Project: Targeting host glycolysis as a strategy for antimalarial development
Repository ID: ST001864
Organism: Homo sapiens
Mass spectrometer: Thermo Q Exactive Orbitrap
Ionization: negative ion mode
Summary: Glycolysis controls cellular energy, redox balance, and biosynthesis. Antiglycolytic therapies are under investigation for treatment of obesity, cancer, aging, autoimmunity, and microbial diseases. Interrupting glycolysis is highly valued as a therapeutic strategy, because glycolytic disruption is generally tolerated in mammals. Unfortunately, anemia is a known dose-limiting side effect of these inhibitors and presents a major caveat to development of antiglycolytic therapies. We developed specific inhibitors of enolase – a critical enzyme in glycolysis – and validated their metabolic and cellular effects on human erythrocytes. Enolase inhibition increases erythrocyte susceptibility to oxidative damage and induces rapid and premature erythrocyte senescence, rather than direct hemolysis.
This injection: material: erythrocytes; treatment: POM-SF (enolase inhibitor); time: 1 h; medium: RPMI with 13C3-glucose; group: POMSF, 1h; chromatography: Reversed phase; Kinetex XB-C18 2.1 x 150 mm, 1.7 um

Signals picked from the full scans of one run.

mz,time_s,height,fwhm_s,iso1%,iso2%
221.121,74,1.9e6,7,8,4
110.897,74,1.5e6,6,-,-
239.077,74,1.1e6,7,-,-
410.221,74,9.4e5,3,23,32
275.054,74,8.3e5,3,-,-
96.920,74,6.6e5,7,-,-
374.244,74,6.2e5,3,23,-
368.982,74,5.5e5,7,-,-
612.343,74,4.8e5,3,36,-
370.979,74,4.2e5,7,11,21
434.265,74,4.1e5,3,24,-
353.049,74,3.9e5,3,-,-
277.051,74,3.8e5,3,-,-
353.008,74,3.4e5,8,-,-
300.748,74,3.3e5,4,-,-
134.893,74,3.1e5,3,-,-
284.775,74,2.8e5,5,-,-
428.938,74,2.8e5,5,-,-
150.885,74,2.6e5,5,-,-
299.098,74,2.5e5,3,-,-
302.746,74,2.4e5,4,-,-
426.941,74,2.4e5,5,-,-
444.912,74,2.4e5,5,-,-
168.856,74,2.2e5,5,-,-
207.105,74,2.2e5,5,-,-
286.772,74,2.1e5,4,-,-
355.005,74,2.1e5,5,-,-
442.915,74,2.1e5,5,-,-
386.953,74,2.1e5,7,-,-
226.816,74,1.9e5,5,-,-
282.777,74,1.9e5,4,-,-
420.250,74,1.7e5,4,-,-
298.751,74,1.7e5,5,-,-
502.870,74,1.6e5,7,-,-
242.790,74,1.6e5,5,-,-
316.722,74,1.5e5,5,-,-
241.011,74,1.4e5,3,-,-
268.800,74,1.4e5,4,-,-
134.046,74,1.4e5,3,-,-
486.896,74,1.4e5,4,-,-
224.818,74,1.4e5,5,-,-
163.839,74,1.3e5,5,-,-
318.720,74,1.2e5,4,-,-
210.841,74,1.1e5,4,-,-
240.793,74,1.1e5,4,-,-
430.935,74,1.1e5,6,-,-
285.083,74,1.1e5,3,-,-
504.868,74,1.0e5,4,-,-
500.873,74,1.0e5,4,-,-
184.830,74,1.0e5,5,-,-
518.844,74,9.9e4,5,-,-
410.967,74,9.8e4,7,-,-
228.813,74,9.8e4,5,-,-
446.909,74,9.7e4,8,-,-
182.833,74,9.6e4,4,-,-
304.743,74,9.1e4,4,-,-
484.899,74,9.1e4,4,-,-
270.798,74,9.0e4,5,-,-
412.964,74,8.8e4,8,-,-
119.945,74,8.7e4,10,-,-
324.793,74,8.6e4,6,-,-
208.844,74,8.4e4,5,-,-
314.726,74,8.2e4,5,-,-
240.076,74,8.1e4,3,-,-
373.024,74,8.0e4,13,-,-
244.787,74,7.9e4,5,-,-
460.886,74,7.8e4,5,-,-
560.829,74,7.8e4,4,-,-
288.769,74,7.8e4,4,-,-
516.847,74,7.7e4,5,-,-
576.803,74,7.7e4,3,-,-
358.707,74,7.7e4,3,-,-
258.892,74,7.6e4,5,-,-
134.060,74,7.6e4,4,-,-
162.055,74,7.4e4,4,-,-
250.860,74,7.4e4,8,-,-
144.044,74,7.1e4,9,-,-
241.074,74,7.1e4,4,-,-
170.854,74,6.9e4,4,-,-
360.704,74,6.8e4,4,-,-
222.120,74,6.6e4,7,-,-
520.841,74,6.6e4,3,-,-
212.839,74,6.5e4,4,-,-
231.062,74,6.5e4,13,-,-
388.950,74,6.1e4,5,-,-
376.678,74,5.7e4,3,-,-
181.037,74,5.5e4,3,-,-
264.837,74,5.4e4,9,-,-
165.039,74,5.2e4,8,-,-
578.800,74,4.9e4,3,-,-
209.080,74,4.7e4,3,-,-
386.017,74,4.7e4,3,-,-
207.050,74,4.1e4,13,-,-
228.860,74,4.0e4,9,-,-
116.971,74,3.6e6,12,-,-
128.891,74,2.3e5,3,-,-
130.888,74,2.1e5,4,-,-
154.932,74,1.8e5,9,-,-
164.070,74,1.8e5,9,-,-
162.964,74,1.3e5,10,-,-
357.050,74,1.3e5,13,-,-
158.938,74,1.3e5,9,-,-
165.836,74,1.2e5,4,-,-
141.010,74,1.0e5,7,-,-
266.803,74,9.0e4,3,-,-
132.885,74,7.5e4,5,-,-
154.879,74,7.4e4,5,-,-
174.930,74,7.2e4,11,-,-
346.840,74,7.0e4,7,-,-
430.982,74,7.0e4,11,-,-
322.796,74,6.8e4,4,-,-
356.869,74,6.3e4,8,-,-
172.898,74,5.9e4,9,-,-
266.835,74,5.5e4,9,-,-
340.895,74,5.1e4,7,-,-
232.889,74,5.0e4,5,-,-
234.886,74,4.9e4,4,-,-
306.822,74,4.8e4,5,-,-
96.968,75,2.5e6,8,-,-
115.919,75,1.0e6,9,-,-
152.935,75,2.7e5,10,-,-
145.097,75,1.2e5,17,-,-
172.993,75,8.3e4,9,-,-
100.932,75,7.7e4,7,-,-
332.864,75,5.9e4,7,-,-
113.925,75,5.7e4,7,-,-
415.009,75,4.9e4,9,-,-
269.087,76,3.8e5,8,12,-
130.943,76,2.7e5,8,-,-
269.013,76,1.2e5,14,-,-
258.984,76,1.1e5,10,-,-
156.924,76,1.0e5,11,-,-
132.922,76,9.8e4,8,-,-
256.934,76,8.4e4,7,-,-
164.956,76,8.0e4,16,-,-
330.866,76,6.6e4,6,-,-
334.822,76,6.1e4,3,-,-
164.961,76,5.4e4,8,-,-
258.931,76,5.3e4,9,-,-
201.037,76,4.5e4,9,-,-
284.934,76,4.4e4,4,-,-
162.956,76,4.3e4,9,-,-
73.019,76,3.5e4,11,-,-
380.952,77,3.6e4,10,-,-
328.900,77,3.5e4,7,-,-
284.987,77,3.3e4,12,-,-
87.035,77,2.9e4,8,-,-
115.030,78,4.1e4,9,-,-
120.055,78,3.2e4,11,-,-
60.016,79,4.1e6,3,-,-
176.980,79,4.4e5,10,11,45
154.927,79,2.7e5,11,-,-
106.039,79,1.8e5,19,-,-
170.901,79,1.3e5,12,-,-
141.010,79,1.1e5,12,-,-
202.029,79,5.5e4,7,-,-
136.943,80,4.8e4,5,-,-
148.050,80,3.0e4,5,-,-
252.839,80,2.9e4,3,-,-
192.958,80,5.2e4,18,-,-
211.928,80,4.5e4,14,-,-
153.936,80,2.6e4,3,-,-
74.960,81,5.0e4,12,-,-
110.924,81,3.3e4,5,-,-
210.931,81,2.8e4,4,-,-
152.011,81,2.7e4,4,-,-
187.884,81,2.4e4,3,-,-
274.887,82,5.3e4,11,-,-
156.996,82,2.5e4,7,-,-
136.943,82,5.9e4,5,-,-
290.861,82,4.1e4,11,-,-
460.959,82,3.8e4,3,-,-
258.913,82,3.3e4,5,-,-
485.059,82,3.1e4,3,-,-
113.023,83,2.7e5,9,-,-
259.073,83,1.3e5,10,-,-
275.047,83,5.3e4,9,-,-
483.100,83,4.1e4,4,-,-
476.932,83,3.7e4,10,-,-
352.919,83,3.2e4,3,-,-
141.015,84,1.8e7,16,4,1
156.990,84,5.3e6,16,4,7
223.019,84,9.2e5,5,6,-
320.997,84,5.4e5,4,11,-
238.993,84,4.6e5,5,-,-
305.023,84,4.5e5,4,9,-
336.971,84,3.1e5,4,-,-
418.974,84,2.5e5,3,-,-
403.000,84,2.4e5,3,-,-
387.026,84,1.2e5,3,-,-
254.967,84,1.1e5,5,-,-
434.947,84,1.1e5,4,-,-
352.945,84,8.7e4,4,-,-
485.002,84,8.7e4,2,-,-
500.977,84,8.5e4,3,-,-
282.957,84,7.8e4,5,-,-
463.009,84,7.2e4,6,-,-
516.951,84,7.1e4,3,-,-
360.989,84,7.0e4,3,-,-
263.012,84,6.9e4,3,-,-
